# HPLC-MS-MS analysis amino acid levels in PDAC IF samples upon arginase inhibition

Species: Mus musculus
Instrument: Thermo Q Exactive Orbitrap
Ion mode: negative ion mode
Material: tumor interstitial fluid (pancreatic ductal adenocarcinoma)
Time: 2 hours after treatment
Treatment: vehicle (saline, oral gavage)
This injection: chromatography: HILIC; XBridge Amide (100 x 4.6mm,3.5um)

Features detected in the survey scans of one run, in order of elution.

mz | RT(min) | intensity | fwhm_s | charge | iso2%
177.165 | 3.78 | 1.4e5 | 9 | - | -
249.149 | 3.78 | 9.7e4 | 6 | - | -
249.033 | 3.81 | 1.7e5 | 12 | - | -
209.155 | 3.81 | 5.5e4 | 10 | - | -
473.364 | 3.81 | 5.3e4 | 6 | - | -
171.874 | 3.81 | 3.3e4 | 6 | - | -
185.155 | 3.83 | 1.1e5 | 15 | - | -
68.996 | 3.83 | 9.0e4 | 15 | - | -
239.997 | 3.83 | 7.8e4 | 10 | - | -
455.013 | 3.83 | 7.4e4 | 9 | - | -
60.020 | 3.83 | 5.6e4 | 19 | - | -
378.000 | 3.83 | 5.5e4 | 13 | - | -
477.177 | 3.83 | 5.4e4 | 12 | - | -
404.017 | 3.83 | 4.7e4 | 15 | - | -
132.057 | 3.83 | 2.5e4 | 9 | - | -
123.045 | 3.86 | 6.0e5 | 15 | 1 | -
281.213 | 3.86 | 4.7e5 | 9 | 1 | -
335.223 | 3.86 | 3.4e5 | 19 | 1 | -
331.205 | 3.86 | 2.2e5 | 16 | 1 | -
291.145 | 3.86 | 1.9e5 | 13 | - | -
281.116 | 3.86 | 1.3e5 | 16 | - | -
223.134 | 3.86 | 1.0e5 | 18 | - | -
255.197 | 3.86 | 7.7e4 | 23 | - | -
315.101 | 3.86 | 6.1e4 | 13 | - | -
109.041 | 3.86 | 2.6e4 | 9 | - | -
417.156 | 3.88 | 1.4e5 | 10 | 1 | -
303.173 | 3.88 | 6.8e4 | 9 | - | -
173.082 | 3.88 | 3.6e4 | 12 | - | -
169.087 | 3.88 | 3.3e4 | 61 | - | -
421.333 | 3.88 | 2.7e4 | 10 | - | -
359.223 | 3.91 | 2.8e5 | 13 | 1 | -
453.132 | 3.91 | 8.4e4 | 10 | - | -
261.186 | 3.91 | 5.0e4 | 7 | - | -
447.135 | 3.93 | 6.5e5 | 6 | 1 | -
171.139 | 3.93 | 5.8e5 | 9 | 1 | -
361.239 | 3.93 | 5.1e5 | 9 | 1 | -
315.173 | 3.93 | 3.2e5 | 7 | 1 | 31
265.181 | 3.93 | 3.2e5 | 12 | 1 | -
118.041 | 3.93 | 3.0e5 | 9 | - | -
116.907 | 3.93 | 2.3e5 | 16 | - | -
162.894 | 3.93 | 2.2e5 | 12 | - | -
277.158 | 3.93 | 2.2e5 | 7 | - | -
118.904 | 3.93 | 2.0e5 | 16 | - | -
160.897 | 3.93 | 2.0e5 | 13 | - | -
257.176 | 3.93 | 1.7e5 | 10 | - | -
377.174 | 3.93 | 1.4e5 | 6 | - | -
361.200 | 3.93 | 9.6e4 | 6 | - | -
120.901 | 3.93 | 9.0e4 | 15 | - | -
126.900 | 3.93 | 7.3e4 | 11 | - | -
164.891 | 3.93 | 6.2e4 | 13 | - | -
323.185 | 3.93 | 5.7e4 | 6 | - | -
337.169 | 3.93 | 5.1e4 | 6 | - | -
417.285 | 3.93 | 4.8e4 | 16 | - | -
401.211 | 3.93 | 4.2e4 | 7 | - | -
175.149 | 3.93 | 3.7e4 | 7 | - | -
126.056 | 3.93 | 2.8e4 | 12 | - | -
207.012 | 3.96 | 7.3e5 | 9 | 1 | -
293.176 | 3.96 | 4.1e5 | 9 | 1 | -
146.908 | 3.96 | 3.4e5 | 7 | - | -
155.874 | 3.96 | 3.2e5 | 7 | - | -
311.223 | 3.96 | 3.0e5 | 11 | 1 | -
360.715 | 3.96 | 2.6e5 | 9 | - | -
362.715 | 3.96 | 2.5e5 | 9 | - | -
183.139 | 3.96 | 2.0e5 | 10 | - | -
125.900 | 3.96 | 1.8e5 | 23 | - | -
157.872 | 3.96 | 1.7e5 | 7 | - | -
209.118 | 3.96 | 1.6e5 | 9 | - | -
149.134 | 3.96 | 1.5e5 | 7 | - | -
148.907 | 3.96 | 1.4e5 | 9 | - | -
114.936 | 3.96 | 1.4e5 | 54 | - | -
337.143 | 3.96 | 1.3e5 | 9 | - | -
269.139 | 3.96 | 1.3e5 | 10 | - | -
468.932 | 3.96 | 1.3e5 | 7 | - | -
224.804 | 3.96 | 1.1e5 | 6 | - | -
321.169 | 3.96 | 1.0e5 | 6 | - | -
156.998 | 3.96 | 8.6e4 | 26 | - | -
449.152 | 3.96 | 6.6e4 | 9 | - | -
154.051 | 3.96 | 6.2e4 | 6 | - | -
335.154 | 3.96 | 4.7e4 | 6 | - | -
134.895 | 3.98 | 5.5e5 | 7 | - | -
193.124 | 3.98 | 5.2e5 | 7 | 1 | -
123.902 | 3.98 | 5.1e5 | 23 | - | -
275.142 | 3.98 | 3.2e5 | 9 | - | -
163.113 | 3.98 | 2.4e5 | 7 | - | -
136.892 | 3.98 | 1.6e5 | 9 | - | -
185.028 | 3.98 | 1.3e5 | 9 | - | -
227.166 | 3.98 | 1.3e5 | 11 | - | -
127.897 | 3.98 | 6.6e4 | 26 | - | -
116.934 | 3.98 | 6.5e4 | 86 | - | -
283.109 | 3.98 | 5.7e4 | 7 | - | -
263.165 | 3.98 | 5.5e4 | 7 | - | -
347.200 | 3.98 | 5.3e4 | 7 | - | -
229.181 | 3.98 | 5.2e4 | 18 | - | -
195.067 | 3.98 | 4.8e4 | 13 | - | -
313.119 | 3.98 | 4.5e4 | 12 | - | -
371.199 | 3.98 | 4.2e4 | 9 | - | -
117.929 | 3.98 | 3.8e4 | 16 | - | -
157.087 | 4.00 | 2.2e5 | 8 | - | -
162.056 | 4.00 | 2.1e5 | 8 | - | -
349.216 | 4.00 | 9.9e4 | 6 | - | -
225.008 | 4.00 | 9.9e4 | 7 | - | -
236.078 | 4.00 | 8.5e4 | 7 | - | -
429.302 | 4.00 | 8.0e4 | 7 | - | -
355.140 | 4.00 | 7.0e4 | 7 | - | -
147.118 | 4.00 | 6.6e4 | 6 | - | -
377.200 | 4.00 | 6.2e4 | 7 | - | -
255.087 | 4.00 | 5.2e4 | 6 | - | -
331.096 | 4.00 | 4.5e4 | 8 | - | -
309.208 | 4.00 | 4.3e4 | 8 | - | -
341.271 | 4.00 | 3.8e4 | 7 | - | -
313.239 | 4.03 | 4.8e5 | 7 | 1 | -
248.080 | 4.03 | 4.6e5 | 7 | 2 | -
155.108 | 4.03 | 3.3e5 | 8 | - | -
185.118 | 4.03 | 3.0e5 | 8 | - | -
253.145 | 4.03 | 2.7e5 | 8 | - | -
483.177 | 4.03 | 2.5e5 | 7 | - | -
333.208 | 4.03 | 1.9e5 | 7 | - | -
167.108 | 4.03 | 1.9e5 | 7 | - | -
149.001 | 4.03 | 1.7e5 | 24 | - | -
467.203 | 4.03 | 1.4e5 | 7 | - | -
297.147 | 4.03 | 1.4e5 | 6 | - | -
481.188 | 4.03 | 1.1e5 | 7 | - | -
177.092 | 4.03 | 9.4e4 | 6 | - | -
315.197 | 4.03 | 9.0e4 | 8 | - | -
452.279 | 4.03 | 8.8e4 | 6 | - | -
241.072 | 4.03 | 8.7e4 | 7 | - | -
167.020 | 4.03 | 7.6e4 | 10 | - | -
141.011 | 4.03 | 7.2e4 | 17 | - | -
199.134 | 4.03 | 7.0e4 | 14 | - | -
179.012 | 4.03 | 6.6e4 | 22 | - | -
283.191 | 4.03 | 6.4e4 | 8 | - | -
171.066 | 4.03 | 6.0e4 | 33 | - | -
285.207 | 4.03 | 5.7e4 | 6 | - | -
464.314 | 4.03 | 5.5e4 | 6 | - | -
311.127 | 4.03 | 5.4e4 | 6 | - | -
183.103 | 4.03 | 5.0e4 | 20 | - | -
301.052 | 4.03 | 4.8e4 | 11 | - | -
459.132 | 4.03 | 4.7e4 | 8 | - | -
377.233 | 4.03 | 4.4e4 | 13 | - | -
227.129 | 4.03 | 4.1e4 | 14 | - | -
153.056 | 4.03 | 3.6e4 | 13 | - | -
229.144 | 4.03 | 3.1e4 | 10 | - | -
186.077 | 4.03 | 3.0e4 | 19 | - | -
145.087 | 4.03 | 2.9e4 | 24 | - | -
137.025 | 4.05 | 5.5e5 | 11 | - | -
297.135 | 4.05 | 4.3e5 | 7 | 1 | -
357.156 | 4.05 | 3.6e5 | 7 | - | -
211.134 | 4.05 | 2.8e5 | 8 | - | -
383.244 | 4.05 | 1.9e5 | 7 | - | -
171.012 | 4.05 | 1.5e5 | 9 | - | -
389.192 | 4.05 | 1.5e5 | 7 | - | -
143.108 | 4.05 | 1.4e5 | 14 | - | -
436.284 | 4.05 | 1.2e5 | 6 | - | -
353.234 | 4.05 | 1.2e5 | 8 | - | -
480.310 | 4.05 | 1.1e5 | 7 | - | -
465.167 | 4.05 | 9.0e4 | 7 | - | -
221.082 | 4.05 | 7.9e4 | 7 | - | -
369.229 | 4.05 | 7.2e4 | 7 | - | -
199.007 | 4.05 | 6.2e4 | 9 | - | -
222.017 | 4.05 | 4.3e4 | 9 | - | -
201.150 | 4.05 | 4.3e4 | 6 | - | -
159.066 | 4.07 | 7.7e4 | 14 | - | -
309.074 | 4.07 | 6.8e4 | 10 | - | -
163.040 | 4.07 | 5.1e4 | 28 | - | -
243.028 | 4.07 | 3.9e4 | 16 | - | -
180.038 | 4.07 | 3.5e4 | 27 | - | -
114.056 | 4.10 | 5.8e5 | 195 | - | -
173.004 | 4.10 | 4.4e5 | 11 | - | -
83.025 | 4.10 | 2.9e5 | 42 | - | -
172.958 | 4.10 | 1.8e5 | 33 | - | -
234.976 | 4.10 | 1.7e5 | 35 | - | -
156.998 | 4.10 | 9.0e4 | 55 | - | -
267.090 | 4.10 | 7.6e4 | 14 | - | -
242.013 | 4.10 | 5.7e4 | 11 | - | -
174.993 | 4.10 | 4.7e4 | 14 | - | -
180.042 | 4.10 | 3.4e4 | 16 | - | -
92.048 | 4.10 | 3.2e4 | 58 | - | -
166.984 | 4.10 | 2.6e4 | 23 | - | -
201.026 | 4.12 | 7.3e5 | 20 | 1 | 12
175.001 | 4.12 | 1.5e5 | 13 | - | -
210.932 | 4.12 | 1.3e5 | 24 | - | -
235.974 | 4.12 | 1.2e5 | 29 | - | -
194.956 | 4.12 | 8.1e4 | 22 | - | -
236.971 | 4.12 | 7.2e4 | 36 | - | -
226.997 | 4.12 | 6.7e4 | 14 | - | -
196.994 | 4.12 | 5.1e4 | 20 | - | -
252.979 | 4.12 | 4.4e4 | 11 | - | -
239.997 | 4.12 | 3.2e4 | 23 | - | -
232.925 | 4.12 | 3.0e4 | 29 | - | -
173.995 | 4.12 | 3.0e4 | 9 | - | -
209.934 | 4.12 | 2.8e4 | 20 | - | -
129.061 | 4.12 | 2.8e4 | 23 | - | -
445.355 | 4.12 | 2.8e4 | 10 | - | -
82.954 | 4.15 | 5.1e5 | 26 | - | -
208.935 | 4.15 | 3.2e5 | 22 | - | -
192.959 | 4.15 | 2.5e5 | 21 | - | -
314.980 | 4.15 | 2.0e5 | 21 | - | -
250.982 | 4.15 | 1.3e5 | 11 | - | -
220.996 | 4.15 | 9.7e4 | 21 | - | -
132.954 | 4.15 | 5.5e4 | 23 | - | -
